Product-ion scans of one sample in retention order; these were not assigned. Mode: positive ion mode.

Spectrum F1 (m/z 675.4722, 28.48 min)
mz=133.0816 int=33
mz=265.1665 int=31
mz=283.1643 int=22
mz=285.2748 int=77
mz=309.1906 int=43
mz=327.1985 int=16
mz=327.7621 int=19
mz=329.2931 int=61
mz=353.2238 int=19
mz=399.2263 int=19
mz=537.4848 int=100
mz=542.1444 int=16
mz=577.3938 int=23
mz=608.3685 int=26
mz=666.9529 int=37
mz=667.9562 int=15
mz=673.4915 int=15
mz=675.4719 int=33

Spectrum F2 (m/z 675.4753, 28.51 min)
mz=133.0861 int=27
mz=265.1598 int=22
mz=285.2671 int=46
mz=295.6856 int=19
mz=309.1814 int=19
mz=327.7619 int=26
mz=329.3080 int=16
mz=349.2184 int=12
mz=349.7765 int=16
mz=353.2158 int=15
mz=399.2099 int=16
mz=429.2549 int=17
mz=537.4792 int=100
mz=538.5002 int=13
mz=540.4457 int=13
mz=584.4716 int=14
mz=666.9579 int=28
mz=673.5256 int=19

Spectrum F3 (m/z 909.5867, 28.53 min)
mz=104.0911 int=47
mz=121.0997 int=73
mz=133.1074 int=57
mz=284.1823 int=52
mz=310.2252 int=58
mz=328.1838 int=92
mz=328.2791 int=57
mz=338.2359 int=51
mz=365.1829 int=52
mz=379.9019 int=51
mz=510.3824 int=61
mz=533.2118 int=54
mz=568.6863 int=56
mz=573.3393 int=100
mz=666.4005 int=52
mz=680.6661 int=56
mz=685.5184 int=57
mz=780.3893 int=56

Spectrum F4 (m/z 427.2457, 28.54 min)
mz=91.0564 int=2
mz=239.1013 int=2
mz=292.0715 int=2
mz=301.1359 int=10
mz=301.3168 int=2
mz=315.1353 int=5
mz=326.2972 int=2
mz=340.2654 int=2
mz=361.3075 int=2
mz=365.1896 int=5
mz=365.2916 int=1
mz=373.3303 int=4
mz=386.4755 int=1
mz=391.3622 int=5
mz=392.3546 int=4
mz=408.3362 int=2
mz=425.3134 int=10
mz=427.2448 int=100

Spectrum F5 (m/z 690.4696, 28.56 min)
mz=102.0508 int=5
mz=136.0752 int=16
mz=137.0772 int=3
mz=295.1619 int=100
mz=296.1656 int=25
mz=396.3088 int=17
mz=397.3085 int=4
mz=559.3734 int=7

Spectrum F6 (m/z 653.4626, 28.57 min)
mz=101.0624 int=36
mz=133.0828 int=67
mz=274.1720 int=58
mz=275.2112 int=42
mz=285.2756 int=100
mz=286.2791 int=38
mz=297.2361 int=54
mz=305.7434 int=37
mz=327.2058 int=42
mz=329.2970 int=84
mz=330.2924 int=41
mz=338.1019 int=43
mz=353.2110 int=52
mz=397.2373 int=75
mz=523.4062 int=53
mz=636.4958 int=43
mz=644.9368 int=39
mz=651.4258 int=85

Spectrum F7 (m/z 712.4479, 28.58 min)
mz=105.0814 int=3
mz=204.1349 int=2
mz=271.0577 int=2
mz=369.2419 int=2
mz=397.2820 int=2
mz=436.2902 int=17
mz=437.2987 int=4
mz=451.3307 int=2
mz=466.2350 int=2
mz=521.4171 int=15
mz=522.4222 int=8
mz=575.3729 int=2
mz=581.3646 int=3
mz=599.3597 int=11
mz=659.4445 int=2
mz=696.5159 int=2
mz=710.4299 int=5
mz=712.4495 int=100

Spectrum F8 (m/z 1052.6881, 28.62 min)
mz=283.1609 int=8
mz=324.2295 int=7
mz=352.2390 int=17
mz=360.2016 int=16
mz=370.2553 int=14
mz=423.3012 int=7
mz=425.2770 int=7
mz=439.2632 int=9
mz=483.3227 int=9
mz=509.1859 int=7
mz=523.2523 int=7
mz=683.4243 int=9
mz=685.4359 int=11
mz=1034.6527 int=12
mz=1035.6890 int=11
mz=1036.6447 int=15
mz=1037.6191 int=10
mz=1052.6783 int=100

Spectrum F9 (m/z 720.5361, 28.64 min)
mz=277.1305 int=29
mz=291.2274 int=95
mz=316.1063 int=36
mz=333.2350 int=29
mz=335.2534 int=49
mz=345.2220 int=31
mz=387.3103 int=41
mz=444.2574 int=43
mz=495.0131 int=34
mz=513.8148 int=34
mz=569.4066 int=100
mz=570.3854 int=47
mz=579.5396 int=94
mz=603.5338 int=30
mz=627.4355 int=63
mz=703.4972 int=92
mz=704.4847 int=40
mz=718.5300 int=50

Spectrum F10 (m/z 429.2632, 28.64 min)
mz=95.0854 int=34
mz=107.0879 int=42
mz=108.0824 int=42
mz=117.0641 int=43
mz=119.0879 int=42
mz=145.0898 int=50
mz=285.2727 int=42
mz=295.2321 int=47
mz=313.2792 int=42
mz=316.1907 int=35
mz=317.1348 int=35
mz=375.3080 int=35
mz=383.2937 int=35
mz=391.3698 int=42
mz=392.3584 int=100
mz=396.1052 int=40
mz=396.3081 int=52
mz=427.2266 int=50

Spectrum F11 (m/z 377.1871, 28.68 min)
mz=95.0434 int=14
mz=98.9681 int=11
mz=99.1127 int=16
mz=109.0965 int=15
mz=126.0475 int=15
mz=141.0002 int=10
mz=152.0537 int=14
mz=165.0864 int=12
mz=175.0550 int=14
mz=251.0476 int=100
mz=252.0445 int=47
mz=282.7401 int=17
mz=292.9966 int=13
mz=299.2126 int=24
mz=301.1759 int=14
mz=338.2882 int=14
mz=357.0768 int=12
mz=375.2947 int=14

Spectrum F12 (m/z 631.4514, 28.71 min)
mz=93.0620 int=24
mz=133.0840 int=87
mz=285.2751 int=100
mz=286.2752 int=37
mz=305.7477 int=30
mz=309.1912 int=58
mz=310.1861 int=28
mz=327.7652 int=40
mz=329.3037 int=76
mz=353.2110 int=26
mz=355.2230 int=21
mz=397.2382 int=33
mz=413.3740 int=89
mz=414.3787 int=28
mz=441.2669 int=23
mz=525.3151 int=27
mz=623.4212 int=29
mz=629.4318 int=21

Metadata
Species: Bacillus velezensis
Instrument: micrOTOF-Q II
Material: bacterial culture extract
Extract: ethyl acetate
Method: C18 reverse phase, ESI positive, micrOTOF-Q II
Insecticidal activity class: C
Medium: A1 liquid medium
Data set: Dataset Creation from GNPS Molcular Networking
